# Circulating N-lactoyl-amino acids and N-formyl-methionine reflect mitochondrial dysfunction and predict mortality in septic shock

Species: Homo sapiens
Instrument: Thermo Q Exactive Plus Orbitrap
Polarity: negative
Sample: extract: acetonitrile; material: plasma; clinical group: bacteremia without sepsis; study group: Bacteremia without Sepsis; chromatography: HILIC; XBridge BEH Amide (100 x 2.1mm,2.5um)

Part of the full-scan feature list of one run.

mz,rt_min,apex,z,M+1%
173.130,8.57,6.4e4,-,-
78.959,8.71,5.6e5,-,-
118.952,8.71,5.1e4,-,-
112.040,8.79,6.2e4,-,-
205.035,8.86,5.6e4,-,-
203.068,8.86,4.5e4,-,-
343.785,8.92,3.3e4,-,-
344.013,8.96,5.8e4,-,-
561.931,8.96,2.9e4,-,-
463.954,9.01,1.4e5,-,-
174.041,9.01,9.4e4,-,-
688.997,9.01,4.7e4,1,30
590.005,9.01,3.7e4,-,-
344.207,9.01,3.5e4,-,-
160.025,9.01,3.5e4,-,-
240.001,9.01,2.9e4,-,-
192.023,9.03,5.5e5,1,21
136.033,9.03,5.1e5,-,-
346.000,9.03,2.7e5,-,-
425.998,9.03,1.7e5,-,-
294.994,9.03,8.2e4,-,-
461.965,9.03,6.6e4,-,-
485.936,9.03,6.6e4,-,-
344.202,9.03,3.5e4,-,-
143.916,9.05,1.5e5,-,-
508.001,9.05,7.3e4,-,-
273.891,9.07,9.5e4,-,-
191.012,9.07,5.7e4,-,-
300.005,9.09,5.4e4,-,-
191.027,9.09,4.8e4,-,-
111.009,9.12,5.5e5,-,-
343.782,9.12,4.3e4,-,-
190.932,9.12,3.7e4,-,-
136.033,9.14,5.1e5,-,-
255.881,9.14,3.6e4,-,-
135.045,9.14,3.1e4,-,-
343.004,9.16,9.7e4,-,-
344.017,9.16,9.3e4,-,-
543.968,9.16,4.5e4,-,-
710.979,9.16,4.1e4,-,-
583.913,9.16,3.8e4,-,-
344.023,9.16,3.6e4,-,-
190.036,9.18,2.3e5,-,-
465.991,9.18,5.2e4,-,-
112.012,9.20,3.4e4,-,-
191.108,9.24,4.4e4,-,-
344.207,9.24,4.1e4,-,-
567.939,9.24,3.6e4,-,-
200.986,9.27,1.6e5,-,-
191.011,9.27,6.1e4,-,-
343.787,9.27,3.7e4,-,-
190.934,9.27,3.3e4,-,-
191.012,9.35,5.8e4,-,-
191.029,9.53,5.4e4,-,-
136.033,9.66,4.3e5,-,-
282.958,9.68,1.7e5,-,-
101.061,9.70,7.2e5,-,-
191.029,9.70,4.2e4,-,-
198.918,9.70,3.8e4,-,-
298.932,9.94,9.8e4,-,-
344.004,10.27,4.3e4,-,-
276.950,10.34,3.4e4,-,-
313.931,10.36,9.7e4,-,-
260.976,10.53,2.0e5,-,-
91.030,10.60,1.5e5,-,-
247.990,10.73,6.2e4,-,-
345.015,10.73,5.1e4,-,-
380.935,10.75,4.8e4,-,-
166.984,10.78,4.7e5,-,-
122.025,10.78,8.1e4,-,-
166.984,10.86,5.1e5,-,-
83.025,11.00,4.7e5,-,-
364.961,11.08,8.1e4,-,-
256.950,11.11,5.3e4,-,-
387.027,11.13,3.9e4,-,-
278.932,11.15,5.2e4,-,-
178.973,11.17,5.1e5,-,-
122.025,11.28,8.8e4,-,-
191.011,11.28,3.3e4,-,-
276.895,11.35,3.1e4,-,-
191.012,11.37,3.6e4,-,-
314.906,11.53,3.2e4,-,-
122.025,11.55,8.7e4,-,-
216.929,11.57,1.1e5,-,-
360.935,11.72,3.5e4,-,-
91.030,11.79,1.2e5,-,-
194.947,11.88,8.6e4,-,-
191.011,11.90,4.2e4,-,-
191.013,11.92,4.3e4,-,-
191.029,11.94,3.8e4,-,-
116.973,11.99,5.4e4,-,-
74.025,11.99,5.3e4,-,-
101.061,12.05,5.0e5,-,-
174.947,12.10,3.4e5,-,-
176.936,12.10,4.3e4,-,-
234.914,12.12,8.0e4,-,-
91.030,12.19,1.1e5,-,-
246.950,12.19,4.6e4,-,-
116.973,12.21,4.5e4,-,-
74.025,12.36,5.0e4,-,-
